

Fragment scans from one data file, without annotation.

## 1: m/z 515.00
ProductMz	RA
73.000	1.00
74.000	0.08
75.000	0.09
89.000	0.03
103.000	0.04
117.000	0.14
131.000	0.02
133.000	0.07
147.000	0.27
148.000	0.04
149.000	0.04
205.000	0.05
332.000	0.09
333.000	0.03

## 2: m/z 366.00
ProductMz	RA
70.000	0.13
71.000	0.15
73.000	0.59
74.000	0.08
75.000	1.00
83.000	0.16
112.000	0.09
117.000	0.95
118.000	0.07
129.000	0.52
131.000	0.14
132.000	0.34
145.000	0.15
299.000	0.13

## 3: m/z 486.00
ProductMz	RA
71.000	0.20
73.000	1.00
74.000	0.08
85.000	0.16
99.000	0.07
103.000	0.09
113.000	0.05
117.000	0.06
129.000	0.05
133.000	0.05
147.000	0.27
205.000	0.07
292.000	0.08
333.000	0.08

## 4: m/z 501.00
ProductMz	RA
73.000	1.00
74.000	0.08
75.000	0.08
89.000	0.05
103.000	0.07
133.000	0.06
143.000	0.06
147.000	0.19
160.000	0.10
189.000	0.04
292.000	0.04
333.000	0.19
334.000	0.06
335.000	0.03

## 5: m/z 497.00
ProductMz	RA
73.000	1.00
74.000	0.08
75.000	0.14
89.000	0.02
115.000	0.02
117.000	0.03
133.000	0.02
191.000	0.09
219.000	0.45
220.000	0.08
249.000	0.04
381.000	0.03
396.000	0.09
397.000	0.04

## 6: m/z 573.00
ProductMz	RA
73.000	1.00
74.000	0.08
75.000	0.05
103.000	0.12
117.000	0.06
129.000	0.05
133.000	0.05
147.000	0.27
148.000	0.04
189.000	0.04
205.000	0.07
217.000	0.10
292.000	0.09
319.000	0.04

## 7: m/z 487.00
ProductMz	RA
73.000	1.00
74.000	0.08
75.000	0.07
103.000	0.10
117.000	0.06
129.000	0.05
133.000	0.05
147.000	0.27
148.000	0.04
205.000	0.06
217.000	0.08
292.000	0.09
319.000	0.04
333.000	0.09

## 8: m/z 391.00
ProductMz	RA
73.000	0.61
74.000	0.06
75.000	0.22
77.000	0.03
83.000	0.09
84.000	0.03
115.000	0.04
133.000	0.05
143.000	0.03
147.000	1.00
148.000	0.16
149.000	0.08
170.000	0.03
245.000	0.09

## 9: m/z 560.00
ProductMz	RA
73.000	1.00
74.000	0.08
75.000	0.07
133.000	0.04
143.000	0.06
147.000	0.25
148.000	0.04
189.000	0.04
217.000	0.03
292.000	0.10
293.000	0.03
333.000	0.20
334.000	0.06
335.000	0.03

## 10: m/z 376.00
ProductMz	RA
73.000	0.86
75.000	1.00
81.000	0.18
83.000	0.11
84.000	0.14
95.000	0.12
96.000	0.17
97.000	0.11
98.000	0.13
117.000	0.67
129.000	0.55
131.000	0.10
145.000	0.17
311.000	0.11

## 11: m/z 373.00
ProductMz	RA
73.000	0.80
75.000	1.00
77.000	0.28
79.000	0.77
80.000	0.23
81.000	0.19
91.000	0.31
93.000	0.34
94.000	0.15
95.000	0.25
107.000	0.13
108.000	0.15
117.000	0.29
129.000	0.25

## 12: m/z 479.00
ProductMz	RA
73.000	0.76
74.000	0.07
75.000	0.04
86.000	0.17
87.000	0.02
100.000	0.08
117.000	0.02
130.000	0.03
131.000	0.02
174.000	1.00
175.000	0.18
176.000	0.08
179.000	0.06
426.000	0.02

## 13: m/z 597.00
ProductMz	RA
72.000	0.12
73.000	1.00
74.000	0.28
75.000	0.23
100.000	0.34
101.000	0.13
116.000	0.10
117.000	0.11
129.000	0.08
147.000	0.17
173.000	0.07
189.000	0.31
259.000	0.39
260.000	0.09

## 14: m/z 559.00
ProductMz	RA
73.000	1.00
74.000	0.08
75.000	0.07
103.000	0.08
129.000	0.09
133.000	0.09
147.000	0.34
191.000	0.18
217.000	0.28
218.000	0.06
265.000	0.05
305.000	0.17
306.000	0.05
318.000	0.10

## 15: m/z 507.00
ProductMz	RA
73.000	1.00
74.000	0.10
75.000	0.12
77.000	0.06
89.000	0.06
91.000	0.04
99.000	0.03
105.000	0.06
116.000	0.03
147.000	0.08
151.000	0.03
179.000	0.08
193.000	0.08
267.000	0.03

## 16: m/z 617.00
ProductMz	RA
73.000	1.00
74.000	0.17
75.000	0.77
76.000	0.19
88.000	0.66
90.000	0.19
102.000	0.20
104.000	0.56
131.000	0.23
146.000	0.18
190.000	0.21
194.000	0.21
206.000	0.21
220.000	0.19

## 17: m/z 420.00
ProductMz	RA
73.000	1.00
74.000	0.09
75.000	0.08
84.000	0.05
99.000	0.08
100.000	0.05
131.000	0.05
147.000	0.09
158.000	0.04
264.000	0.06
352.000	0.35
353.000	0.14
354.000	0.06
367.000	0.09

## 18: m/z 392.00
ProductMz	RA
71.000	0.05
75.000	1.00
76.000	0.04
81.000	0.03
112.000	0.04
116.000	0.05
117.000	0.86
118.000	0.07
129.000	0.38
131.000	0.11
132.000	0.34
145.000	0.18
327.000	0.11
328.000	0.04

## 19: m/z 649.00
ProductMz	RA
73.000	0.71
74.000	0.09
75.000	0.24
88.000	0.08
100.000	0.06
128.000	1.00
129.000	0.13
130.000	0.05
147.000	0.11
160.000	0.05
188.000	0.05
216.000	0.06
219.000	0.09
245.000	0.05

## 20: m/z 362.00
ProductMz	RA
70.000	0.16
71.000	1.00
72.000	0.05
82.000	0.06
83.000	0.17
84.000	0.10
85.000	0.76
97.000	0.14
98.000	0.07
99.000	0.26
111.000	0.06
113.000	0.15
127.000	0.10
141.000	0.06

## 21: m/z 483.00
ProductMz	RA
72.000	0.10
73.000	1.00
74.000	0.11
84.000	0.20
86.000	0.32
96.000	0.10
100.000	0.20
116.000	0.11
130.000	0.10
146.000	0.13
172.000	0.18
174.000	0.42
200.000	0.30
201.000	0.28

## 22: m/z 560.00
ProductMz	RA
73.000	1.00
74.000	0.10
75.000	0.13
88.000	0.04
100.000	0.17
128.000	0.48
129.000	0.06
147.000	0.15
148.000	0.05
160.000	0.08
218.000	0.29
219.000	0.06
245.000	0.04
278.000	0.08

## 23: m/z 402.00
ProductMz	RA
73.000	0.66
75.000	1.00
77.000	0.20
79.000	0.43
80.000	0.22
81.000	0.49
82.000	0.11
91.000	0.14
93.000	0.17
94.000	0.14
95.000	0.28
109.000	0.11
121.000	0.11
129.000	0.16

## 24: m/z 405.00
ProductMz	RA
73.000	0.91
74.000	0.09
75.000	1.00
81.000	0.18
83.000	0.13
84.000	0.16
95.000	0.12
96.000	0.19
97.000	0.12
98.000	0.14
117.000	0.69
129.000	0.51
132.000	0.10
145.000	0.17

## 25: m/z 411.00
ProductMz	RA
73.000	0.75
75.000	1.00
77.000	0.29
79.000	0.85
80.000	0.30
81.000	0.28
91.000	0.34
93.000	0.40
94.000	0.19
95.000	0.35
107.000	0.19
108.000	0.24
117.000	0.17
129.000	0.25

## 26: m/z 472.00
ProductMz	RA
73.000	1.00
74.000	0.09
75.000	0.12
77.000	0.02
100.000	0.03
130.000	0.04
132.000	0.02
147.000	0.03
200.000	0.02
202.000	0.66
203.000	0.14
204.000	0.04
218.000	0.02
291.000	0.03

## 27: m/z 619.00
ProductMz	RA
71.000	0.10
73.000	0.99
74.000	0.10
75.000	0.15
77.000	0.03
85.000	0.07
99.000	0.03
130.000	0.08
131.000	0.03
132.000	0.03
200.000	0.03
202.000	1.00
203.000	0.19
204.000	0.06

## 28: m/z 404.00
ProductMz	RA
73.000	0.89
75.000	1.00
81.000	0.15
84.000	0.16
95.000	0.13
96.000	0.16
98.000	0.11
116.000	0.07
117.000	0.54
129.000	0.46
131.000	0.07
132.000	0.09
145.000	0.15
339.000	0.07

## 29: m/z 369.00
ProductMz	RA
71.000	0.07
74.000	1.00
75.000	0.25
81.000	0.04
83.000	0.10
87.000	0.62
88.000	0.06
97.000	0.08
101.000	0.08
129.000	0.06
143.000	0.17
157.000	0.04
199.000	0.04
312.000	0.05

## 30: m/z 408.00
ProductMz	RA
73.000	1.00
74.000	0.10
75.000	0.94
76.000	0.07
77.000	0.06
83.000	0.07
117.000	0.95
118.000	0.09
129.000	0.42
131.000	0.12
132.000	0.38
133.000	0.08
145.000	0.19
341.000	0.11

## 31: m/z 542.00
ProductMz	RA
73.000	1.00
74.000	0.10
86.000	0.31
100.000	0.17
116.000	0.36
130.000	0.09
142.000	0.10
144.000	0.52
156.000	0.21
157.000	0.09
160.000	0.16
170.000	0.09
172.000	0.12
174.000	0.33

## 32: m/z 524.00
ProductMz	RA
73.000	1.00
74.000	0.09
75.000	0.09
101.000	0.04
129.000	0.07
133.000	0.06
147.000	0.14
160.000	0.08
211.000	0.04
299.000	0.10
315.000	0.05
357.000	0.04
387.000	0.15
388.000	0.07

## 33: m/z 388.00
ProductMz	RA
73.000	0.34
75.000	1.00
77.000	0.20
79.000	0.39
80.000	0.20
81.000	0.39
82.000	0.13
91.000	0.09
93.000	0.13
94.000	0.10
95.000	0.23
96.000	0.13
117.000	0.19
129.000	0.20

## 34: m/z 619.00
ProductMz	RA
73.000	1.00
74.000	0.08
75.000	0.09
101.000	0.04
129.000	0.07
133.000	0.06
147.000	0.12
160.000	0.06
211.000	0.04
299.000	0.10
315.000	0.05
357.000	0.04
387.000	0.12
388.000	0.06

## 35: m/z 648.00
ProductMz	RA
73.000	1.00
74.000	0.08
75.000	0.07
89.000	0.05
103.000	0.09
129.000	0.09
133.000	0.07
147.000	0.15
211.000	0.05
217.000	0.14
299.000	0.11
300.000	0.04
315.000	0.25
316.000	0.08

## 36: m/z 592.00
ProductMz	RA
73.000	1.00
74.000	0.08
75.000	0.09
89.000	0.05
103.000	0.05
129.000	0.06
133.000	0.06
147.000	0.13
211.000	0.04
299.000	0.10
315.000	0.05
357.000	0.05
387.000	0.14
388.000	0.07

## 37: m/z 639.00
ProductMz	RA
73.000	1.00
74.000	0.08
75.000	0.08
129.000	0.07
133.000	0.06
147.000	0.14
160.000	0.09
211.000	0.04
299.000	0.12
300.000	0.04
315.000	0.06
357.000	0.06
387.000	0.17
388.000	0.08

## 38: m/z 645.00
ProductMz	RA
73.000	1.00
74.000	0.08
75.000	0.09
89.000	0.05
103.000	0.06
129.000	0.07
133.000	0.06
147.000	0.13
217.000	0.04
299.000	0.10
315.000	0.06
357.000	0.04
387.000	0.11
388.000	0.06

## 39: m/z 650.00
ProductMz	RA
73.000	1.00
74.000	0.08
75.000	0.08
89.000	0.05
103.000	0.06
129.000	0.06
133.000	0.06
147.000	0.13
299.000	0.11
300.000	0.04
315.000	0.06
357.000	0.05
387.000	0.18
388.000	0.08

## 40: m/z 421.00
ProductMz	RA
73.000	0.15
75.000	0.80
76.000	0.06
83.000	0.06
95.000	0.06
116.000	0.05
117.000	1.00
118.000	0.08
129.000	0.45
131.000	0.11
132.000	0.42
133.000	0.07
145.000	0.24
355.000	0.07

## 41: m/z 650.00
ProductMz	RA
73.000	1.00
74.000	0.08
75.000	0.09
103.000	0.07
117.000	0.05
129.000	0.05
133.000	0.06
147.000	0.25
217.000	0.06
221.000	0.05
299.000	0.10
315.000	0.07
387.000	0.10
388.000	0.05

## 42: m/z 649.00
ProductMz	RA
73.000	1.00
74.000	0.08
75.000	0.08
101.000	0.04
129.000	0.11
133.000	0.05
147.000	0.22
217.000	0.04
299.000	0.14
300.000	0.04
315.000	0.07
357.000	0.05
387.000	0.13
388.000	0.06

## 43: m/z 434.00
ProductMz	RA
73.000	0.86
74.000	0.07
75.000	0.89
77.000	0.06
83.000	0.06
97.000	0.05
117.000	1.00
118.000	0.09
129.000	0.44
131.000	0.12
132.000	0.43
133.000	0.08
145.000	0.25
369.000	0.10

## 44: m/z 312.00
ProductMz	RA
72.000	0.03
73.000	0.43
74.000	0.03
75.000	0.33
77.000	0.03
83.000	0.05
97.000	0.07
133.000	0.04
147.000	1.00
148.000	0.16
149.000	0.09
157.000	0.03
184.000	0.03
259.000	0.06

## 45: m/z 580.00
ProductMz	RA
73.000	1.00
74.000	0.09
75.000	0.08
129.000	0.04
133.000	0.06
147.000	0.25
148.000	0.04
191.000	0.05
217.000	0.05
299.000	0.11
300.000	0.03
315.000	0.09
318.000	0.09
387.000	0.06

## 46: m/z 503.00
ProductMz	RA
73.000	1.00
74.000	0.08
75.000	0.11
103.000	0.14
117.000	0.03
129.000	0.10
133.000	0.03
147.000	0.16
169.000	0.07
217.000	0.13
218.000	0.03
271.000	0.03
361.000	0.13
362.000	0.05

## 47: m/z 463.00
ProductMz	RA
71.000	0.07
73.000	0.86
74.000	0.07
75.000	0.75
81.000	0.07
83.000	0.09
117.000	1.00
118.000	0.09
129.000	0.49
131.000	0.08
132.000	0.42
133.000	0.12
145.000	0.26
397.000	0.08

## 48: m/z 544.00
ProductMz	RA
73.000	1.00
74.000	0.09
75.000	0.09
103.000	0.12
129.000	0.04
133.000	0.04
147.000	0.20
217.000	0.07
230.000	0.13
243.000	0.04
245.000	0.11
281.000	0.04
325.000	0.13
369.000	0.04

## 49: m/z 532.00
ProductMz	RA
73.000	1.00
74.000	0.09
75.000	0.09
89.000	0.05
103.000	0.11
117.000	0.08
129.000	0.09
147.000	0.25
160.000	0.05
169.000	0.06
204.000	0.19
205.000	0.08
217.000	0.11
361.000	0.09

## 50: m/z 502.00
ProductMz	RA
73.000	1.00
74.000	0.09
75.000	0.10
89.000	0.05
103.000	0.14
117.000	0.08
129.000	0.10
133.000	0.05
147.000	0.24
169.000	0.06
204.000	0.23
205.000	0.09
217.000	0.12
361.000	0.07

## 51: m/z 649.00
ProductMz	RA
73.000	1.00
74.000	0.09
75.000	0.09
103.000	0.13
117.000	0.08
129.000	0.09
133.000	0.05
147.000	0.24
169.000	0.05
204.000	0.15
205.000	0.07
217.000	0.11
361.000	0.14
362.000	0.05

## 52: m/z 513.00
ProductMz	RA
73.000	1.00
74.000	0.08
75.000	0.10
103.000	0.15
117.000	0.05
129.000	0.12
147.000	0.21
169.000	0.11
191.000	0.35
192.000	0.06
204.000	0.08
217.000	0.14
361.000	0.22
362.000	0.08

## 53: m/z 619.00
ProductMz	RA
73.000	1.00
74.000	0.08
75.000	0.06
89.000	0.05
103.000	0.33
117.000	0.11
129.000	0.09
133.000	0.07
147.000	0.26
204.000	0.16
205.000	0.11
217.000	0.18
307.000	0.07
361.000	0.06

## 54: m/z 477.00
ProductMz	RA
71.000	0.08
73.000	0.71
74.000	0.07
75.000	0.77
83.000	0.09
117.000	1.00
118.000	0.09
129.000	0.47
131.000	0.09
132.000	0.45
133.000	0.13
145.000	0.32
201.000	0.07
411.000	0.10

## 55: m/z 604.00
ProductMz	RA
73.000	1.00
74.000	0.08
75.000	0.11
103.000	0.16
117.000	0.09
129.000	0.10
133.000	0.05
147.000	0.24
169.000	0.07
204.000	0.21
205.000	0.08
217.000	0.12
361.000	0.15
362.000	0.06

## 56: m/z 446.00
ProductMz	RA
70.000	0.16
71.000	1.00
72.000	0.05
82.000	0.06
83.000	0.19
84.000	0.08
85.000	0.61
97.000	0.16
98.000	0.06
99.000	0.23
111.000	0.08
113.000	0.14
127.000	0.09
141.000	0.07

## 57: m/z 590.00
ProductMz	RA
73.000	1.00
74.000	0.08
75.000	0.11
103.000	0.20
117.000	0.12
129.000	0.11
147.000	0.30
169.000	0.06
191.000	0.08
204.000	0.26
205.000	0.12
217.000	0.24
361.000	0.17
362.000	0.06

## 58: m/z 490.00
ProductMz	RA
73.000	1.00
74.000	0.11
75.000	0.96
76.000	0.07
77.000	0.06
83.000	0.08
117.000	0.88
118.000	0.08
129.000	0.41
131.000	0.11
132.000	0.37
133.000	0.10
145.000	0.27
425.000	0.07

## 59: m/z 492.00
ProductMz	RA
71.000	0.10
73.000	0.95
74.000	0.09
75.000	0.81
83.000	0.10
97.000	0.08
117.000	1.00
118.000	0.09
129.000	0.45
131.000	0.11
132.000	0.45
133.000	0.12
145.000	0.30
425.000	0.08

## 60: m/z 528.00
ProductMz	RA
71.000	0.12
73.000	1.00
74.000	0.09
75.000	0.15
81.000	0.04
83.000	0.04
91.000	0.06
207.000	0.04
208.000	0.39
209.000	0.39
210.000	0.19
249.000	0.14
474.000	0.23
475.000	0.12

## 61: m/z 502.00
ProductMz	RA
73.000	1.00
74.000	0.09
75.000	0.10
103.000	0.17
117.000	0.07
129.000	0.11
133.000	0.07
147.000	0.22
160.000	0.07
204.000	0.22
205.000	0.06
217.000	0.11
361.000	0.18
362.000	0.07

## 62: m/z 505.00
ProductMz	RA
71.000	0.10
73.000	0.67
74.000	0.07
75.000	0.73
83.000	0.09
97.000	0.08
117.000	1.00
118.000	0.09
129.000	0.45
131.000	0.11
132.000	0.46
133.000	0.12
145.000	0.34
439.000	0.08

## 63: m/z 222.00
ProductMz	RA
70.000	0.21
71.000	1.00
72.000	0.05
83.000	0.06
84.000	0.13
85.000	0.62
86.000	0.04
98.000	0.12
99.000	0.12
112.000	0.09
113.000	0.08
126.000	0.04
127.000	0.06
170.000	0.06

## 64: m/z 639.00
ProductMz	RA
73.000	1.00
74.000	0.09
75.000	0.10
77.000	0.03
100.000	0.45
101.000	0.05
114.000	0.11
116.000	0.04
131.000	0.04
133.000	0.10
147.000	0.15
188.000	0.36
189.000	0.07
262.000	0.05

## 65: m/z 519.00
ProductMz	RA
71.000	0.12
73.000	0.88
74.000	0.08
75.000	0.76
83.000	0.11
97.000	0.07
117.000	1.00
118.000	0.09
129.000	0.45
131.000	0.10
132.000	0.46
133.000	0.13
145.000	0.33
453.000	0.08

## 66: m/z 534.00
ProductMz	RA
71.000	0.18
73.000	1.00
74.000	0.10
75.000	0.91
77.000	0.12
81.000	0.09
83.000	0.13
97.000	0.10
117.000	0.87
129.000	0.41
131.000	0.10
132.000	0.39
133.000	0.13
145.000	0.31

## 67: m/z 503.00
ProductMz	RA
70.000	0.13
71.000	1.00
82.000	0.08
83.000	0.24
84.000	0.10
85.000	0.73
97.000	0.24
98.000	0.08
99.000	0.31
111.000	0.13
113.000	0.20
127.000	0.14
141.000	0.10
155.000	0.08

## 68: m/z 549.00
ProductMz	RA
71.000	0.15
73.000	1.00
74.000	0.10
75.000	0.69
77.000	0.07
81.000	0.08
83.000	0.10
117.000	0.70
118.000	0.07
129.000	0.33
131.000	0.07
132.000	0.33
133.000	0.12
145.000	0.25

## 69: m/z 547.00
ProductMz	RA
72.000	0.04
75.000	1.00
82.000	0.06
83.000	0.05
98.000	0.05
117.000	0.67
129.000	0.21
132.000	0.41
137.000	0.04
145.000	0.28
178.000	0.01
497.000	0.13

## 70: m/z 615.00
ProductMz	RA
73.000	0.34
75.000	1.00
79.000	0.20
81.000	0.29
91.000	0.21
93.000	0.21
95.000	0.24
105.000	0.17
106.000	0.15
107.000	0.24
121.000	0.13
147.000	0.13
215.000	0.32
216.000	0.18

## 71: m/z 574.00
ProductMz	RA
73.000	0.68
75.000	1.00
81.000	0.09
83.000	0.15
97.000	0.12
98.000	0.09
117.000	0.81
129.000	0.42
132.000	0.37
145.000	0.32
146.000	0.03
201.000	0.09
509.000	0.06
510.000	0.05

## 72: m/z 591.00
ProductMz	RA
71.000	0.26
73.000	1.00
74.000	0.10
75.000	0.88
77.000	0.11
81.000	0.10
83.000	0.17
85.000	0.12
97.000	0.12
117.000	0.88
129.000	0.43
132.000	0.41
133.000	0.16
145.000	0.36

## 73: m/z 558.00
ProductMz	RA
70.000	0.16
71.000	1.00
82.000	0.07
83.000	0.23
84.000	0.08
85.000	0.62
97.000	0.21
98.000	0.06
99.000	0.23
111.000	0.10
113.000	0.14
125.000	0.05
127.000	0.09
141.000	0.07

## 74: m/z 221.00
ProductMz	RA
70.000	0.24
71.000	1.00
72.000	0.05
83.000	0.07
84.000	0.14
85.000	0.56
86.000	0.03
98.000	0.13
99.000	0.12
112.000	0.08
113.000	0.08
126.000	0.03
127.000	0.06
170.000	0.07

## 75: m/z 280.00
ProductMz	RA
75.000	1.00
76.000	0.06
77.000	0.06
79.000	0.07
81.000	0.08
83.000	0.04
117.000	0.55
118.000	0.05
129.000	0.24
131.000	0.15
132.000	0.17
145.000	0.07
215.000	0.28
216.000	0.04

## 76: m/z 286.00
ProductMz	RA
73.000	1.00
74.000	0.13
75.000	0.47
77.000	0.06
100.000	0.08
103.000	0.15
116.000	0.94
117.000	0.12
130.000	0.07
132.000	0.63
133.000	0.11
144.000	0.12
146.000	0.07
147.000	0.12

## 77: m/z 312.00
ProductMz	RA
73.000	1.00
74.000	0.10
75.000	0.14
86.000	0.06
100.000	0.14
102.000	0.05
132.000	0.03
133.000	0.04
147.000	0.15
158.000	0.90
159.000	0.13
160.000	0.04
218.000	0.15
232.000	0.03

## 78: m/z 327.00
ProductMz	RA
73.000	1.00
74.000	0.12
75.000	0.41
84.000	0.12
100.000	0.19
116.000	0.43
117.000	0.13
132.000	0.48
133.000	0.11
147.000	0.20
174.000	0.89
175.000	0.12
216.000	0.09
218.000	0.13

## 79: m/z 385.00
ProductMz	RA
73.000	1.00
74.000	0.10
75.000	0.16
100.000	0.10
102.000	0.05
103.000	0.28
128.000	0.38
129.000	0.06
130.000	0.06
131.000	0.06
133.000	0.07
147.000	0.14
218.000	0.48
219.000	0.11

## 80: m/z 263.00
ProductMz	RA
70.000	0.19
71.000	1.00
72.000	0.06
83.000	0.09
84.000	0.11
85.000	0.67
86.000	0.05
97.000	0.06
98.000	0.09
99.000	0.20
112.000	0.07
113.000	0.10
126.000	0.05
127.000	0.06

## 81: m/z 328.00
ProductMz	RA
73.000	1.00
74.000	0.11
75.000	0.48
84.000	0.10
100.000	0.13
103.000	0.26
116.000	0.39
132.000	0.16
144.000	0.15
147.000	0.14
158.000	0.11
174.000	0.12
186.000	0.20
261.000	0.10

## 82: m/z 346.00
ProductMz	RA
73.000	1.00
74.000	0.12
75.000	0.24
100.000	0.12
114.000	0.06
128.000	0.72
129.000	0.10
130.000	0.06
147.000	0.19
176.000	0.78
177.000	0.11
178.000	0.07
202.000	0.05
219.000	0.07

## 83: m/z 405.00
ProductMz	RA
73.000	1.00
74.000	0.10
75.000	0.13
91.000	0.18
100.000	0.22
130.000	0.04
132.000	0.04
133.000	0.04
147.000	0.16
192.000	0.31
193.000	0.06
218.000	0.45
219.000	0.09
220.000	0.04

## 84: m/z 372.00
ProductMz	RA
73.000	1.00
74.000	0.10
75.000	0.14
100.000	0.09
101.000	0.15
117.000	0.22
128.000	0.05
129.000	0.06
130.000	0.04
132.000	0.04
133.000	0.05
147.000	0.11
218.000	0.13
219.000	0.14

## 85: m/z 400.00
ProductMz	RA
73.000	1.00
74.000	0.14
75.000	0.29
100.000	0.12
116.000	0.45
117.000	0.06
131.000	0.08
132.000	0.21
133.000	0.06
141.000	0.13
147.000	0.15
159.000	0.05
188.000	0.13
231.000	0.15

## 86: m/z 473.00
ProductMz	RA
73.000	1.00
74.000	0.08
75.000	0.07
103.000	0.22
117.000	0.10
129.000	0.11
133.000	0.06
147.000	0.26
148.000	0.04
189.000	0.05
204.000	0.04
205.000	0.08
217.000	0.19
218.000	0.05

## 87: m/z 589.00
ProductMz	RA
73.000	1.00
74.000	0.08
75.000	0.10
133.000	0.07
147.000	0.26
148.000	0.04
149.000	0.03
191.000	0.05
204.000	0.04
255.000	0.15
256.000	0.04
345.000	0.21
346.000	0.08
347.000	0.04

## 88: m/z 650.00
ProductMz	RA
73.000	1.00
74.000	0.10
75.000	0.17
100.000	0.07
114.000	0.07
116.000	0.05
131.000	0.04
147.000	0.23
172.000	0.06
188.000	0.26
189.000	0.05
202.000	0.07
204.000	0.05
216.000	0.04

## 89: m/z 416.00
ProductMz	RA
73.000	1.00
74.000	0.08
75.000	0.06
89.000	0.05
103.000	0.36
104.000	0.03
117.000	0.05
129.000	0.03
133.000	0.06
147.000	0.14
148.000	0.02
217.000	0.16
218.000	0.03
307.000	0.05

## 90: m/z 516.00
ProductMz	RA
73.000	1.00
74.000	0.08
75.000	0.06
89.000	0.05
103.000	0.11
117.000	0.07
129.000	0.09
133.000	0.06
147.000	0.25
157.000	0.06
160.000	0.10
205.000	0.15
217.000	0.09
319.000	0.11

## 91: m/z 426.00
ProductMz	RA
73.000	1.00
74.000	0.08
75.000	0.06
89.000	0.06
103.000	0.11
117.000	0.08
129.000	0.09
133.000	0.06
147.000	0.25
157.000	0.06
160.000	0.11
205.000	0.14
217.000	0.06
319.000	0.11
